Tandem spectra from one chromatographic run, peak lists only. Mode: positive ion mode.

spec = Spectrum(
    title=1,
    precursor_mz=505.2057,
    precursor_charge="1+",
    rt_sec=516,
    ions=[(83.050, 4), (123.081, 5), (159.118, 4), (161.096, 5), (173.096, 5), (175.075, 4), (209.133, 5), (215.107, 4), (227.107, 4), (237.128, 5), (239.107, 5), (241.086, 5), (253.086, 4), (303.329, 10), (303.351, 7), (321.114, 5), (431.175, 5), (461.180, 5), (473.147, 5), (487.159, 5), (487.196, 6), (505.205, 100)]
)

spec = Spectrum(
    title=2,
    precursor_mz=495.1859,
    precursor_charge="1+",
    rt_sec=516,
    ions=[(55.019, 4), (55.021, 4), (83.050, 4), (93.070, 4), (99.860, 4), (105.070, 5), (107.086, 5), (119.086, 5), (123.081, 4), (145.101, 5), (159.081, 6), (167.071, 4), (185.133, 4), (215.106, 4), (221.079, 4), (253.122, 4), (303.341, 6), (339.122, 4), (357.134, 5), (449.194, 4), (477.135, 5), (495.184, 100)]
)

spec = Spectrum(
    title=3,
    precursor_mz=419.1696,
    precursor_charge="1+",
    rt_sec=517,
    ions=[(217.087, 4), (239.107, 5), (241.123, 5), (253.122, 4), (257.117, 4), (267.138, 4), (271.097, 4), (281.117, 4), (285.112, 5), (295.134, 4), (299.128, 4), (313.144, 5), (341.139, 5), (345.133, 4), (355.154, 4), (359.113, 5), (359.146, 9), (373.166, 5), (387.146, 5), (401.161, 8), (401.198, 4), (419.169, 100)]
)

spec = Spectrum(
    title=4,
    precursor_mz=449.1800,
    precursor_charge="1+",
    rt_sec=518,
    ions=[(143.086, 3), (143.118, 4), (173.096, 6), (203.107, 4), (211.076, 3), (227.070, 3), (227.107, 4), (255.102, 3), (265.122, 3), (269.118, 3), (279.138, 3), (283.133, 4), (297.112, 4), (303.342, 9), (325.142, 5), (339.122, 4), (343.152, 3), (371.149, 4), (389.160, 5), (417.117, 5), (431.170, 6), (449.179, 100)]
)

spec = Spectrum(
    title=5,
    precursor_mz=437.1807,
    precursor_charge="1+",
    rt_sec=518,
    ions=[(149.060, 5), (157.101, 5), (159.081, 5), (173.096, 5), (175.076, 5), (177.091, 5), (199.075, 5), (215.107, 6), (218.836, 12), (239.106, 7), (255.101, 5), (255.138, 5), (267.102, 5), (281.118, 5), (303.336, 14), (317.137, 5), (327.122, 7), (405.116, 5), (405.153, 5), (405.275, 8), (419.169, 8), (437.178, 100)]
)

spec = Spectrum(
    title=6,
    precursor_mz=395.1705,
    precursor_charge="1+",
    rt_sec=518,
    ions=[(157.101, 10), (171.117, 10), (215.107, 11), (218.192, 16), (227.107, 9), (229.086, 10), (239.107, 11), (243.102, 11), (271.133, 10), (289.123, 9), (303.332, 22), (307.133, 11), (307.170, 12), (335.128, 16), (335.148, 10), (335.164, 13), (349.143, 12), (349.180, 15), (367.154, 14), (367.191, 11), (377.136, 12), (395.169, 100)]
)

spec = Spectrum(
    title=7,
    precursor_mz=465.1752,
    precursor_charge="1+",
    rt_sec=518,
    ions=[(109.065, 3), (131.086, 4), (143.086, 3), (147.081, 4), (157.102, 5), (159.081, 3), (167.070, 4), (191.107, 3), (203.107, 3), (241.122, 4), (243.102, 4), (281.117, 3), (303.336, 5), (313.106, 3), (327.123, 3), (341.102, 3), (387.145, 3), (421.182, 4), (433.149, 4), (447.169, 3), (447.206, 3), (465.173, 100)]
)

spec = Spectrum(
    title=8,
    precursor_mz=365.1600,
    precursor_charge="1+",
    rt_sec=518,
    ions=[(203.107, 7), (227.106, 7), (231.102, 7), (235.112, 6), (245.118, 8), (259.133, 7), (273.113, 8), (277.123, 7), (287.128, 10), (291.122, 7), (291.138, 7), (303.343, 7), (305.101, 7), (305.118, 12), (305.138, 11), (305.156, 11), (319.154, 7), (319.170, 9), (333.133, 8), (337.144, 8), (347.148, 9), (365.158, 100)]
)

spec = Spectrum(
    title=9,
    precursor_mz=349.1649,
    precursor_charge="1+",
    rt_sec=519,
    ions=[(173.096, 9), (189.091, 7), (201.091, 9), (215.107, 11), (229.086, 9), (229.122, 9), (243.102, 11), (243.139, 8), (257.081, 8), (257.117, 9), (271.097, 9), (271.132, 11), (289.105, 18), (289.122, 8), (289.142, 15), (303.121, 8), (303.157, 10), (317.100, 9), (317.135, 9), (331.115, 9), (331.151, 11), (349.161, 100)]
)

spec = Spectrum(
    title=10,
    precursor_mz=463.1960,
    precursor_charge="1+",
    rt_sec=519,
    ions=[(119.086, 4), (163.076, 4), (201.092, 4), (219.243, 10), (237.127, 6), (239.143, 6), (253.086, 5), (257.118, 5), (271.133, 5), (279.138, 5), (297.112, 4), (303.329, 6), (311.129, 5), (325.144, 5), (371.150, 6), (385.164, 5), (413.161, 5), (419.168, 7), (419.203, 5), (431.173, 6), (445.187, 8), (463.194, 100)]
)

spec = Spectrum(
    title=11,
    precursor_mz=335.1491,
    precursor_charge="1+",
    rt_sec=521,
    ions=[(173.096, 8), (187.076, 7), (201.091, 8), (215.070, 7), (215.107, 10), (229.086, 7), (229.122, 7), (243.065, 7), (243.102, 9), (247.110, 8), (257.117, 10), (261.112, 7), (261.127, 8), (275.091, 13), (275.107, 8), (275.127, 16), (275.143, 8), (289.141, 8), (303.119, 8), (307.135, 8), (317.135, 9), (335.148, 100)]
)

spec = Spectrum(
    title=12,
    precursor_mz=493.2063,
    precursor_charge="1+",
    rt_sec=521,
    ions=[(69.034, 6), (83.050, 5), (107.086, 5), (109.065, 7), (113.060, 5), (179.071, 5), (189.091, 6), (201.091, 5), (253.123, 5), (269.119, 5), (303.328, 12), (303.349, 7), (309.149, 5), (313.104, 5), (323.127, 6), (369.133, 5), (433.150, 5), (457.186, 6), (461.143, 8), (461.181, 7), (475.160, 7), (493.205, 100)]
)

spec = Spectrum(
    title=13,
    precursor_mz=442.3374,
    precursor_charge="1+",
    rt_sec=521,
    ions=[(83.050, 41), (105.070, 45), (107.086, 56), (125.060, 61), (145.101, 41), (159.080, 63), (161.096, 51), (192.038, 42), (198.859, 43), (211.112, 43), (215.168, 50), (257.116, 47), (303.343, 91), (317.120, 58), (322.111, 43), (382.098, 49), (382.132, 57), (396.149, 51), (407.171, 42), (424.145, 56), (424.179, 100), (424.212, 80)]
)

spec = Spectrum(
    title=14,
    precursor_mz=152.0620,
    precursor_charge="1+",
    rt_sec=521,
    ions=[(58.085, 1), (61.024, 2), (84.062, 2), (92.055, 2), (92.058, 1), (96.045, 2), (109.102, 1), (110.044, 1), (110.060, 2), (110.068, 2), (112.007, 1), (124.076, 2), (124.084, 4), (148.964, 1), (152.062, 100)]
)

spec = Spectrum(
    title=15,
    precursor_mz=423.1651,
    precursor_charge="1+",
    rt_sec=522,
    ions=[(119.086, 4), (145.101, 4), (159.081, 4), (175.076, 4), (218.751, 6), (225.091, 4), (227.070, 4), (229.122, 4), (239.107, 4), (255.101, 4), (269.118, 4), (271.096, 4), (277.123, 4), (285.112, 4), (299.128, 4), (303.338, 9), (309.181, 5), (313.107, 5), (317.119, 4), (331.116, 4), (387.271, 4), (423.163, 100)]
)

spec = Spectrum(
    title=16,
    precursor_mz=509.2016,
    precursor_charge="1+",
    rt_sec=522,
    ions=[(109.065, 9), (143.034, 15), (153.055, 6), (159.081, 11), (161.045, 9), (161.097, 10), (163.075, 6), (175.075, 7), (185.097, 7), (193.086, 7), (213.092, 6), (223.064, 14), (225.127, 6), (253.123, 7), (303.329, 10), (303.349, 9), (325.108, 6), (433.144, 6), (463.161, 6), (477.137, 10), (477.177, 6), (509.200, 100)]
)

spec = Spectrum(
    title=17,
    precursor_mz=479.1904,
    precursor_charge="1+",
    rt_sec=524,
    ions=[(95.050, 4), (135.081, 4), (145.101, 4), (149.096, 4), (159.081, 4), (163.076, 4), (171.081, 3), (173.096, 3), (225.127, 4), (235.112, 3), (249.127, 4), (267.102, 4), (285.113, 3), (303.334, 5), (319.132, 4), (369.134, 4), (401.161, 4), (435.162, 4), (447.162, 6), (461.182, 4), (461.228, 4), (479.189, 100)]
)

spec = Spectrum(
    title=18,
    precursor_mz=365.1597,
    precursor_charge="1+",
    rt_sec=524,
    ions=[(201.091, 7), (213.091, 7), (217.086, 7), (227.107, 8), (231.101, 7), (245.116, 10), (259.132, 8), (273.111, 7), (277.121, 8), (287.126, 8), (291.121, 6), (291.138, 9), (305.100, 7), (305.116, 11), (305.137, 12), (305.155, 11), (319.132, 7), (319.152, 7), (319.169, 6), (333.129, 8), (347.143, 8), (365.156, 100)]
)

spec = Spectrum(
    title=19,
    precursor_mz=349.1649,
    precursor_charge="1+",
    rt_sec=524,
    ions=[(173.096, 7), (201.091, 10), (215.107, 8), (229.086, 11), (229.122, 9), (243.102, 9), (257.081, 10), (257.117, 10), (261.111, 8), (271.097, 8), (271.133, 8), (275.126, 8), (289.106, 16), (289.122, 8), (289.142, 11), (303.120, 8), (303.156, 9), (317.099, 7), (321.148, 6), (331.114, 7), (331.152, 13), (349.162, 100)]
)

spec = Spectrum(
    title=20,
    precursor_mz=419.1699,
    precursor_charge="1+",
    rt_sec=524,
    ions=[(201.091, 3), (239.106, 5), (253.086, 4), (255.102, 4), (257.117, 4), (267.102, 4), (271.133, 4), (281.118, 4), (285.112, 3), (299.127, 5), (303.334, 5), (313.143, 6), (323.128, 3), (327.123, 4), (327.159, 3), (341.137, 6), (359.113, 4), (359.146, 7), (373.165, 3), (387.145, 5), (401.157, 6), (419.169, 100)]
)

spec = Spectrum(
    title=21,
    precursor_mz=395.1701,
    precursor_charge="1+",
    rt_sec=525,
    ions=[(185.096, 10), (213.091, 10), (215.107, 10), (218.993, 10), (229.123, 10), (257.081, 12), (257.118, 13), (261.127, 12), (265.122, 11), (289.122, 11), (293.117, 13), (303.339, 18), (307.133, 10), (317.138, 10), (321.113, 10), (321.149, 12), (335.130, 19), (335.165, 13), (349.143, 12), (349.180, 13), (367.155, 14), (395.169, 100)]
)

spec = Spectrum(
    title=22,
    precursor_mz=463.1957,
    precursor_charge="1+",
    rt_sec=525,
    ions=[(191.070, 4), (205.086, 4), (219.245, 8), (223.112, 5), (241.123, 5), (269.117, 4), (283.097, 4), (297.149, 4), (303.340, 11), (325.107, 4), (353.137, 4), (357.170, 4), (385.130, 4), (385.165, 5), (403.139, 4), (407.298, 10), (413.162, 5), (425.308, 5), (431.134, 8), (431.173, 6), (445.186, 9), (463.194, 100)]
)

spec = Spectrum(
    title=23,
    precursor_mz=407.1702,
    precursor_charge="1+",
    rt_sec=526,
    ions=[(185.097, 4), (199.112, 4), (201.091, 4), (227.107, 4), (231.102, 4), (243.102, 4), (255.102, 4), (259.096, 4), (269.118, 5), (283.133, 4), (287.091, 4), (287.128, 5), (301.144, 4), (303.341, 8), (315.122, 6), (347.149, 5), (347.166, 4), (363.141, 4), (375.108, 4), (375.144, 9), (389.158, 6), (407.168, 100)]
)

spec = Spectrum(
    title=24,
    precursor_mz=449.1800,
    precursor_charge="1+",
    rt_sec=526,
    ions=[(97.065, 4), (175.112, 3), (189.091, 3), (213.091, 4), (215.106, 4), (227.107, 4), (255.139, 3), (259.133, 3), (283.096, 3), (283.133, 4), (285.112, 4), (293.116, 3), (301.106, 4), (303.334, 4), (371.148, 4), (389.121, 3), (389.158, 3), (417.118, 4), (417.153, 5), (431.133, 3), (431.168, 4), (449.178, 100)]
)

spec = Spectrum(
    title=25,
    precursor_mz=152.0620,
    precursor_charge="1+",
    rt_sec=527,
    ions=[(64.078, 2), (97.001, 1), (97.054, 1), (110.061, 3), (110.068, 1), (124.076, 3), (124.084, 3), (124.112, 2), (152.062, 100)]
)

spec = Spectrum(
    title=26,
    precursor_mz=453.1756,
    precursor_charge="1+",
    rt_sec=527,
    ions=[(93.070, 6), (123.081, 7), (133.101, 8), (163.075, 8), (175.112, 6), (203.107, 9), (213.128, 7), (221.260, 9), (259.132, 6), (287.128, 8), (297.112, 7), (303.328, 8), (305.119, 7), (315.121, 9), (319.134, 7), (321.184, 9), (328.137, 14), (365.138, 8), (365.175, 6), (379.156, 6), (407.185, 9), (453.174, 100)]
)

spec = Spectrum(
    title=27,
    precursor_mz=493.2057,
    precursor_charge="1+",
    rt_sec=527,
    ions=[(83.050, 5), (123.081, 4), (159.081, 5), (177.092, 4), (179.071, 5), (187.076, 5), (211.112, 4), (213.092, 5), (215.070, 4), (215.107, 4), (235.097, 5), (253.122, 5), (303.329, 4), (303.346, 5), (339.159, 4), (341.138, 4), (355.155, 5), (369.134, 4), (449.179, 4), (461.141, 5), (475.194, 6), (493.205, 100)]
)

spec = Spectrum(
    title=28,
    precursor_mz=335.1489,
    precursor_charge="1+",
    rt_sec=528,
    ions=[(173.096, 7), (187.112, 7), (201.091, 9), (215.070, 6), (215.107, 11), (229.086, 8), (229.122, 9), (233.117, 6), (247.096, 6), (247.132, 7), (257.117, 10), (261.112, 9), (275.091, 11), (275.107, 8), (275.127, 13), (275.143, 7), (289.106, 7), (289.143, 9), (303.121, 8), (307.134, 8), (317.135, 11), (335.147, 100)]
)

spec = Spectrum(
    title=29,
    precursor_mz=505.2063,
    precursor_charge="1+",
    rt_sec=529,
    ions=[(95.086, 4), (105.070, 4), (107.050, 3), (135.080, 4), (147.081, 3), (189.091, 4), (219.044, 8), (265.121, 4), (303.344, 10), (307.133, 5), (335.091, 3), (353.138, 3), (381.133, 3), (427.175, 3), (445.148, 4), (445.188, 4), (473.143, 4), (473.182, 4), (487.159, 5), (487.197, 7), (487.238, 4), (505.205, 100)]
)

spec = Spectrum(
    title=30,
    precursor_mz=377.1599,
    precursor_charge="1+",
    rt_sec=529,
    ions=[(215.107, 7), (225.091, 5), (225.127, 5), (229.086, 5), (229.123, 5), (239.107, 5), (243.102, 7), (257.081, 5), (257.118, 7), (271.097, 5), (271.133, 8), (285.111, 7), (299.127, 9), (303.121, 6), (313.143, 5), (317.101, 8), (317.135, 10), (331.151, 8), (345.130, 6), (359.146, 7), (359.183, 6), (377.158, 100)]
)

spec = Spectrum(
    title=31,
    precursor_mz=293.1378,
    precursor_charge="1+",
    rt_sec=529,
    ions=[(159.081, 2), (173.096, 3), (187.075, 2), (187.112, 2), (201.091, 2), (215.107, 2), (219.102, 2), (233.081, 3), (233.095, 2), (233.117, 4), (233.132, 2), (237.127, 2), (247.112, 2), (247.133, 2), (247.148, 2), (251.107, 2), (261.112, 2), (265.086, 2), (265.122, 3), (265.158, 2), (275.127, 2), (293.136, 100)]
)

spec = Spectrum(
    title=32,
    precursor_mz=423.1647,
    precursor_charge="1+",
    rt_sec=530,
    ions=[(143.085, 4), (161.096, 4), (173.096, 4), (187.075, 4), (189.091, 4), (218.751, 8), (229.122, 4), (243.102, 4), (257.117, 4), (261.113, 4), (267.138, 4), (285.111, 5), (289.106, 4), (289.122, 4), (303.139, 4), (303.331, 7), (313.107, 5), (349.126, 4), (363.122, 4), (363.160, 5), (377.177, 4), (423.162, 100)]
)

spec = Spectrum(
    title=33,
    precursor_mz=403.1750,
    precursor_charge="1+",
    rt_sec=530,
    ions=[(223.111, 6), (227.106, 5), (251.106, 5), (255.102, 6), (255.137, 5), (269.117, 7), (283.096, 5), (283.133, 8), (297.112, 8), (297.148, 5), (311.128, 8), (325.106, 5), (325.142, 8), (329.137, 5), (343.115, 10), (343.153, 11), (357.132, 5), (371.146, 5), (385.125, 5), (385.163, 11), (385.200, 5), (403.174, 100)]
)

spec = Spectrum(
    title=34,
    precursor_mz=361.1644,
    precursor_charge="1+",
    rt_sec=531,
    ions=[(199.112, 6), (211.112, 5), (213.091, 8), (227.106, 8), (241.086, 9), (241.122, 9), (255.101, 9), (255.138, 9), (269.117, 7), (273.112, 6), (283.097, 7), (283.132, 9), (287.127, 7), (301.106, 13), (301.142, 15), (315.121, 8), (315.158, 11), (329.100, 6), (329.135, 8), (343.116, 6), (343.152, 13), (361.163, 100)]
)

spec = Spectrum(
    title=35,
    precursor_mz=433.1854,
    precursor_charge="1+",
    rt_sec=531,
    ions=[(159.149, 4), (173.096, 4), (203.106, 4), (218.842, 4), (225.127, 4), (227.107, 4), (239.107, 5), (295.133, 4), (303.339, 11), (313.107, 5), (313.144, 6), (327.123, 6), (341.139, 5), (355.154, 5), (373.127, 7), (373.165, 6), (383.149, 5), (387.142, 4), (387.180, 6), (401.123, 5), (415.176, 9), (433.184, 100)]
)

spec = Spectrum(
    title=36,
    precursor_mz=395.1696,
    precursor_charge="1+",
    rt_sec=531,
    ions=[(173.096, 15), (185.096, 13), (201.091, 14), (215.107, 17), (229.122, 15), (243.102, 14), (257.117, 15), (271.096, 15), (275.106, 19), (279.138, 14), (285.112, 14), (293.117, 19), (293.154, 15), (303.347, 24), (307.133, 15), (335.127, 19), (335.164, 19), (349.143, 20), (349.180, 16), (367.154, 14), (377.175, 16), (395.165, 100)]
)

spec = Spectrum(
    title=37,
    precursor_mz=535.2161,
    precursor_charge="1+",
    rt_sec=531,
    ions=[(83.050, 5), (109.065, 6), (121.065, 5), (133.065, 5), (133.101, 6), (147.081, 5), (149.096, 7), (159.117, 5), (173.096, 7), (181.086, 5), (201.091, 5), (203.107, 7), (205.087, 6), (253.087, 5), (253.121, 6), (257.117, 6), (267.103, 6), (303.335, 8), (351.162, 5), (489.178, 6), (517.210, 6), (535.216, 100)]
)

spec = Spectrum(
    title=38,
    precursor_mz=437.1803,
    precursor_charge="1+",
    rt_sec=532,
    ions=[(109.065, 7), (147.080, 6), (161.096, 5), (163.075, 5), (173.096, 6), (177.091, 5), (191.070, 5), (201.090, 5), (205.086, 5), (215.107, 7), (229.122, 5), (257.080, 6), (285.112, 7), (299.127, 5), (303.333, 12), (331.153, 6), (345.098, 5), (359.148, 5), (363.142, 5), (387.143, 6), (419.183, 5), (437.178, 100)]
)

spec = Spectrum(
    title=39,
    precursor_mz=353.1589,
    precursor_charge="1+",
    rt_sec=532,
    ions=[(237.091, 4), (237.127, 5), (247.112, 4), (251.107, 6), (265.122, 7), (279.102, 6), (279.138, 8), (293.081, 4), (293.118, 13), (293.154, 11), (307.134, 7), (307.169, 8), (311.128, 4), (321.116, 4), (321.128, 4), (321.149, 4), (325.107, 4), (325.143, 9), (325.179, 5), (335.130, 5), (335.166, 6), (353.157, 100)]
)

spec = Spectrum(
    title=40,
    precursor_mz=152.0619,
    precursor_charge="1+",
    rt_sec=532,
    ions=[(81.070, 2), (98.000, 1), (108.089, 1), (110.060, 1), (110.106, 1), (124.076, 3), (124.121, 2), (134.105, 2), (152.062, 100)]
)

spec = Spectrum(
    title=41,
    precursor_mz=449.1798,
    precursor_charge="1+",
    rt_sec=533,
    ions=[(175.075, 3), (209.095, 3), (211.112, 4), (218.194, 7), (251.106, 3), (255.101, 4), (283.096, 3), (293.117, 3), (297.112, 4), (301.143, 4), (303.346, 7), (329.102, 3), (329.138, 3), (343.153, 3), (371.149, 4), (389.159, 6), (399.144, 3), (403.176, 5), (417.155, 5), (431.133, 3), (431.168, 4), (449.178, 100)]
)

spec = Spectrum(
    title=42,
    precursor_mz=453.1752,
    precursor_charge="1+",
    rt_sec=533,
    ions=[(93.070, 8), (95.050, 6), (109.065, 6), (131.086, 6), (157.101, 6), (163.076, 6), (165.091, 7), (173.096, 6), (175.075, 5), (177.091, 6), (187.112, 6), (197.096, 7), (257.117, 7), (263.143, 6), (303.339, 8), (305.118, 6), (333.113, 6), (333.149, 8), (347.129, 7), (407.188, 6), (435.180, 6), (453.174, 100)]
)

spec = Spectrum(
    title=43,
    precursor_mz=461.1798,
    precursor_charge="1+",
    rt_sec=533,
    ions=[(95.050, 3), (135.081, 3), (185.096, 3), (189.091, 4), (225.091, 4), (239.107, 3), (281.117, 4), (303.340, 3), (323.128, 3), (327.123, 4), (337.143, 3), (341.139, 3), (369.133, 3), (383.149, 4), (389.251, 5), (401.160, 6), (415.175, 4), (429.118, 4), (429.156, 5), (443.170, 5), (443.208, 5), (461.179, 100)]
)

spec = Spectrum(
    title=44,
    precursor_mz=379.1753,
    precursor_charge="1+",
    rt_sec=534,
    ions=[(213.091, 10), (218.004, 9), (227.107, 9), (231.102, 9), (241.086, 8), (245.118, 8), (259.096, 9), (259.133, 10), (273.112, 9), (287.091, 9), (301.107, 9), (303.346, 10), (305.154, 10), (319.117, 12), (319.133, 12), (319.154, 13), (319.170, 9), (333.169, 10), (347.110, 11), (347.149, 8), (351.160, 9), (379.174, 100)]
)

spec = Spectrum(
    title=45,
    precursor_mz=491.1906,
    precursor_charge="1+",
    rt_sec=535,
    ions=[(149.060, 3), (149.096, 3), (175.075, 3), (227.107, 3), (239.107, 3), (241.123, 3), (267.139, 4), (269.117, 4), (281.153, 3), (303.341, 6), (307.133, 3), (311.127, 5), (325.142, 3), (353.139, 3), (385.162, 3), (431.170, 5), (441.153, 3), (459.127, 4), (459.166, 4), (473.179, 5), (473.307, 3), (491.189, 100)]
)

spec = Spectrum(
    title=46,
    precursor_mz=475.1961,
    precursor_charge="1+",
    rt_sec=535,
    ions=[(161.096, 4), (173.096, 4), (175.076, 4), (201.091, 4), (251.106, 4), (303.346, 4), (305.154, 4), (309.149, 6), (327.160, 4), (341.138, 4), (355.155, 5), (397.166, 4), (401.158, 4), (415.135, 4), (415.176, 4), (429.192, 5), (431.205, 5), (443.134, 7), (443.174, 6), (457.185, 9), (457.222, 5), (475.195, 100)]
)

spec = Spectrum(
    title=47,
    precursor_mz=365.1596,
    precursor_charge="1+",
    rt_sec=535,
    ions=[(189.091, 6), (217.086, 7), (218.084, 6), (227.106, 6), (245.080, 6), (245.116, 10), (259.096, 7), (259.132, 8), (263.106, 6), (273.112, 6), (277.122, 8), (287.127, 7), (291.138, 9), (305.116, 8), (305.137, 11), (305.153, 9), (319.132, 7), (319.153, 6), (333.129, 6), (337.144, 9), (347.146, 9), (365.156, 100)]
)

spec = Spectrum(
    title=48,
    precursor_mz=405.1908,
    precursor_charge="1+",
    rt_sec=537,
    ions=[(225.091, 8), (239.106, 8), (253.122, 8), (257.117, 8), (271.132, 9), (285.112, 10), (285.148, 10), (299.127, 10), (303.337, 11), (313.107, 9), (313.143, 8), (327.122, 9), (327.159, 8), (331.154, 8), (345.130, 16), (345.166, 9), (359.148, 8), (373.125, 11), (373.165, 8), (387.141, 10), (387.178, 11), (405.189, 100)]
)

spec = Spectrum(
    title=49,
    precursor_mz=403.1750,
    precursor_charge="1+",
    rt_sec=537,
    ions=[(223.111, 5), (227.107, 6), (237.128, 5), (241.123, 5), (255.102, 7), (255.138, 5), (265.123, 5), (269.117, 7), (283.096, 6), (283.133, 10), (297.112, 7), (297.148, 5), (311.126, 5), (325.143, 8), (343.116, 7), (343.152, 10), (357.132, 5), (357.169, 8), (371.111, 6), (371.147, 8), (385.164, 9), (403.174, 100)]
)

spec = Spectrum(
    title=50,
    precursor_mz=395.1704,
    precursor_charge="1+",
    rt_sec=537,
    ions=[(173.096, 9), (211.112, 12), (215.107, 9), (247.112, 11), (261.128, 10), (275.107, 14), (275.143, 11), (289.123, 11), (293.154, 11), (307.133, 13), (321.149, 12), (321.185, 9), (335.130, 22), (335.148, 9), (335.165, 13), (349.146, 15), (349.182, 14), (367.154, 12), (367.191, 11), (377.137, 12), (377.211, 9), (395.168, 100)]
)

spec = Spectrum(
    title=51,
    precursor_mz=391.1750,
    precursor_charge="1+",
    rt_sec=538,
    ions=[(173.096, 6), (227.107, 6), (229.122, 7), (243.102, 7), (257.080, 6), (257.117, 8), (271.096, 8), (285.112, 9), (285.148, 6), (295.133, 6), (299.091, 6), (299.126, 7), (313.107, 6), (313.142, 7), (327.159, 6), (331.117, 6), (331.151, 11), (345.131, 8), (345.166, 6), (359.145, 9), (373.163, 9), (391.174, 100)]
)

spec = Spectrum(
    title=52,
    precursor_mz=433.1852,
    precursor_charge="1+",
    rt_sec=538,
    ions=[(143.118, 11), (239.107, 5), (253.123, 4), (267.102, 5), (267.138, 5), (295.097, 5), (295.133, 4), (303.339, 9), (313.107, 5), (323.128, 4), (327.123, 5), (341.139, 4), (355.153, 7), (359.148, 5), (373.128, 6), (373.163, 7), (383.149, 5), (401.123, 4), (401.160, 6), (415.137, 6), (415.175, 6), (433.184, 100)]
)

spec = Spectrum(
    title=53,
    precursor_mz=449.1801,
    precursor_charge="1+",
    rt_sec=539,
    ions=[(95.050, 3), (121.065, 3), (123.081, 3), (161.096, 3), (187.075, 3), (189.090, 3), (201.091, 3), (255.101, 3), (265.122, 4), (283.133, 3), (285.112, 3), (303.327, 4), (303.348, 5), (311.128, 4), (371.148, 3), (389.157, 3), (405.152, 3), (405.188, 4), (417.154, 5), (431.133, 3), (431.171, 4), (449.178, 100)]
)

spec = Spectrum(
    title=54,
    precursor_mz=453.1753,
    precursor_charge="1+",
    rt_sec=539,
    ions=[(81.070, 10), (89.043, 16), (91.055, 11), (93.071, 20), (105.070, 9), (117.070, 9), (131.086, 15), (133.101, 9), (135.081, 11), (145.101, 12), (157.101, 14), (175.075, 11), (183.117, 8), (185.133, 13), (189.091, 8), (199.112, 9), (227.143, 10), (303.334, 10), (393.174, 10), (435.180, 17), (435.214, 10), (453.169, 100)]
)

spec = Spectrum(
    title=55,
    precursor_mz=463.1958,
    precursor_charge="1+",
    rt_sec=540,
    ions=[(121.065, 4), (159.080, 4), (163.075, 4), (173.096, 5), (175.075, 5), (199.112, 4), (213.091, 3), (223.112, 3), (261.127, 4), (281.117, 3), (297.149, 4), (303.348, 7), (311.127, 4), (353.137, 4), (367.154, 3), (413.158, 5), (419.168, 4), (431.134, 5), (431.169, 8), (445.149, 4), (445.185, 6), (463.194, 100)]
)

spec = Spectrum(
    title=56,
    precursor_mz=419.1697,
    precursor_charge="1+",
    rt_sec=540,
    ions=[(211.112, 5), (239.107, 4), (253.122, 5), (257.117, 3), (267.101, 3), (267.138, 4), (281.118, 3), (285.112, 4), (285.149, 3), (295.133, 4), (299.128, 4), (303.343, 4), (313.143, 4), (323.128, 3), (327.123, 4), (341.138, 6), (359.112, 3), (359.147, 5), (373.164, 4), (387.144, 7), (401.158, 5), (419.168, 100)]
)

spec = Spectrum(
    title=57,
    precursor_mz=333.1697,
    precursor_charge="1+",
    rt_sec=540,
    ions=[(185.096, 8), (199.112, 9), (213.091, 11), (213.127, 9), (217.086, 8), (227.107, 12), (231.101, 8), (241.086, 8), (241.123, 7), (245.116, 10), (255.102, 11), (259.097, 8), (259.132, 12), (273.112, 16), (273.147, 15), (287.127, 12), (287.164, 11), (301.105, 9), (301.142, 10), (315.121, 8), (315.157, 9), (333.167, 100)]
)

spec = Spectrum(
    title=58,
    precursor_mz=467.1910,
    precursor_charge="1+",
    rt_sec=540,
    ions=[(83.050, 7), (95.050, 7), (95.086, 8), (135.081, 7), (141.055, 6), (161.096, 7), (173.097, 9), (179.071, 7), (201.091, 7), (205.087, 7), (211.112, 11), (213.091, 7), (255.139, 7), (271.096, 8), (297.148, 9), (303.332, 8), (319.133, 7), (379.154, 7), (421.202, 8), (449.196, 14), (449.231, 8), (467.189, 100)]
)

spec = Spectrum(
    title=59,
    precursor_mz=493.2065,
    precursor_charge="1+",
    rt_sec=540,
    ions=[(93.071, 5), (123.081, 6), (135.080, 5), (137.060, 5), (159.081, 7), (167.070, 5), (173.097, 6), (177.091, 5), (185.096, 5), (189.054, 5), (213.092, 5), (215.106, 5), (219.862, 8), (225.127, 4), (267.101, 5), (285.113, 7), (303.342, 12), (355.117, 4), (461.141, 6), (475.159, 5), (475.198, 5), (493.204, 100)]
)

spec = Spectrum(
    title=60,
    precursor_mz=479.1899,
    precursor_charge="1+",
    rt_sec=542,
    ions=[(95.086, 4), (109.065, 4), (123.080, 3), (143.086, 4), (153.055, 3), (161.096, 4), (167.070, 3), (171.113, 4), (173.096, 3), (187.112, 3), (195.117, 3), (199.112, 3), (203.139, 4), (213.091, 3), (225.090, 3), (267.101, 3), (303.339, 5), (341.139, 3), (383.149, 3), (447.165, 7), (461.180, 4), (479.189, 100)]
)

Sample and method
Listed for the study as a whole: Synechococcus, environmental samples
Acquired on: Orbitrap QExactive HF
Preparation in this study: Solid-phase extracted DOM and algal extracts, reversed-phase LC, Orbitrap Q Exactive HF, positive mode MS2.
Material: mixture of algal extract and marine DOM
Title: DOM Interlab-LCMS 2021 - lab15
Tags: DOM, Interlab Study
